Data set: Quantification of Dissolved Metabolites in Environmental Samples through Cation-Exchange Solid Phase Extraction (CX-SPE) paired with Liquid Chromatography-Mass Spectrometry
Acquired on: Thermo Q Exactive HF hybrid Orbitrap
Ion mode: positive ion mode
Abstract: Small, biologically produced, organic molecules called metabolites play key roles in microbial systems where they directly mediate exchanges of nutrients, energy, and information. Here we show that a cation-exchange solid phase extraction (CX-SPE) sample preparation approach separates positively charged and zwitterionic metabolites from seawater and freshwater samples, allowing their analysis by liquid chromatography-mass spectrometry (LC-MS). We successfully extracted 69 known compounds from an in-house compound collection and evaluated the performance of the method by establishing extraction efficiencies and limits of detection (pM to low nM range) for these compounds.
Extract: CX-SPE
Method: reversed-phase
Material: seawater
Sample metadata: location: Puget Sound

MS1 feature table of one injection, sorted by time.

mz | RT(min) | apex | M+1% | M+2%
223.054 | 1.08 | 1.1e5 | - | -
155.070 | 1.08 | 9.5e4 | - | -
248.003 | 1.08 | 9.5e4 | - | -
153.057 | 1.08 | 8.8e4 | - | -
246.026 | 1.08 | 8.6e4 | - | -
298.129 | 1.08 | 8.6e4 | - | -
277.103 | 1.08 | 7.9e4 | - | -
172.102 | 1.08 | 7.9e4 | - | -
287.052 | 1.08 | 7.7e4 | - | -
112.031 | 1.08 | 7.1e4 | - | -
123.056 | 1.08 | 6.8e4 | - | -
289.030 | 1.08 | 6.6e4 | - | -
135.102 | 1.08 | 3.5e5 | - | -
152.128 | 1.08 | 3.4e5 | - | -
231.084 | 1.08 | 2.4e5 | - | -
254.160 | 1.08 | 2.2e5 | - | -
219.134 | 1.08 | 2.1e5 | - | -
117.091 | 1.08 | 1.8e5 | - | -
246.070 | 1.08 | 1.7e5 | - | -
116.547 | 1.08 | 1.7e5 | - | -
154.123 | 1.08 | 1.6e5 | - | -
180.160 | 1.08 | 1.6e5 | - | -
232.081 | 1.08 | 1.3e5 | - | -
251.076 | 1.08 | 9.7e4 | - | -
132.544 | 1.08 | 9.3e4 | - | -
155.994 | 1.08 | 7.9e4 | - | -
127.075 | 1.08 | 7.4e4 | - | -
185.129 | 1.08 | 6.7e4 | - | -
174.113 | 1.09 | 3.7e5 | - | -
98.061 | 1.09 | 2.7e5 | - | -
308.016 | 1.09 | 1.7e5 | - | -
152.057 | 1.09 | 1.3e5 | - | -
212.114 | 1.09 | 1.3e5 | - | -
239.952 | 1.09 | 1.2e5 | - | -
155.560 | 1.09 | 1.1e5 | - | -
266.139 | 1.09 | 9.7e4 | - | -
125.038 | 1.09 | 8.1e4 | - | -
311.124 | 1.09 | 6.6e4 | - | -
191.139 | 1.09 | 2.9e5 | - | -
210.149 | 1.09 | 2.4e5 | - | -
290.171 | 1.09 | 7.3e4 | - | -
153.102 | 1.09 | 7.2e4 | - | -
237.032 | 1.09 | 6.9e4 | - | -
140.034 | 1.10 | 3.0e5 | - | -
217.155 | 1.10 | 2.2e5 | - | -
184.072 | 1.10 | 1.3e5 | - | -
139.076 | 1.10 | 1.2e5 | - | -
222.149 | 1.10 | 6.9e4 | - | -
202.017 | 1.10 | 6.8e4 | - | -
113.060 | 1.10 | 3.3e5 | - | -
125.037 | 1.10 | 3.0e5 | - | -
322.017 | 1.10 | 1.5e5 | - | -
284.099 | 1.10 | 8.6e4 | - | -
163.087 | 1.10 | 7.2e4 | - | -
246.145 | 1.10 | 6.8e4 | - | -
363.044 | 1.10 | 6.7e4 | - | -
96.053 | 1.11 | 3.1e5 | - | -
218.012 | 1.11 | 2.5e5 | - | -
189.124 | 1.11 | 1.3e5 | - | -
379.039 | 1.11 | 7.2e4 | - | -
109.092 | 1.11 | 1.5e5 | - | -
230.139 | 1.11 | 1.4e5 | - | -
338.012 | 1.11 | 1.1e5 | - | -
241.017 | 1.11 | 8.9e4 | - | -
177.552 | 1.11 | 7.0e4 | - | -
110.099 | 1.11 | 6.9e4 | - | -
163.056 | 1.11 | 6.6e4 | - | -
151.087 | 1.12 | 1.0e5 | - | -
236.128 | 1.12 | 8.6e4 | - | -
137.096 | 1.12 | 6.7e4 | - | -
149.060 | 1.13 | 1.2e5 | - | -
127.075 | 1.13 | 1.1e5 | - | -
189.066 | 1.13 | 8.6e4 | - | -
235.957 | 1.13 | 6.9e4 | - | -
131.118 | 1.13 | 6.7e4 | - | -
274.176 | 1.13 | 6.5e4 | - | -
156.102 | 1.13 | 2.3e5 | - | -
322.979 | 1.13 | 2.1e5 | - | -
103.055 | 1.13 | 2.1e5 | - | -
114.055 | 1.13 | 1.9e5 | - | -
204.123 | 1.13 | 1.0e5 | - | -
318.983 | 1.13 | 8.9e4 | - | -
353.012 | 1.13 | 7.2e4 | - | -
237.001 | 1.13 | 7.1e4 | - | -
348.033 | 1.14 | 4.3e5 | - | -
325.017 | 1.14 | 2.9e5 | - | -
125.060 | 1.14 | 2.0e5 | - | -
283.990 | 1.14 | 1.6e5 | - | -
110.522 | 1.14 | 1.3e5 | - | -
119.090 | 1.14 | 7.3e4 | - | -
302.001 | 1.14 | 1.4e5 | - | -
183.063 | 1.14 | 1.1e5 | - | -
176.128 | 1.14 | 9.4e4 | - | -
380.974 | 1.14 | 9.1e4 | - | -
157.086 | 1.14 | 7.1e4 | - | -
185.137 | 1.14 | 6.6e4 | - | -
139.087 | 1.15 | 1.9e5 | - | -
222.076 | 1.15 | 7.6e4 | - | -
247.129 | 1.15 | 8.3e4 | - | -
304.187 | 1.15 | 6.6e4 | - | -
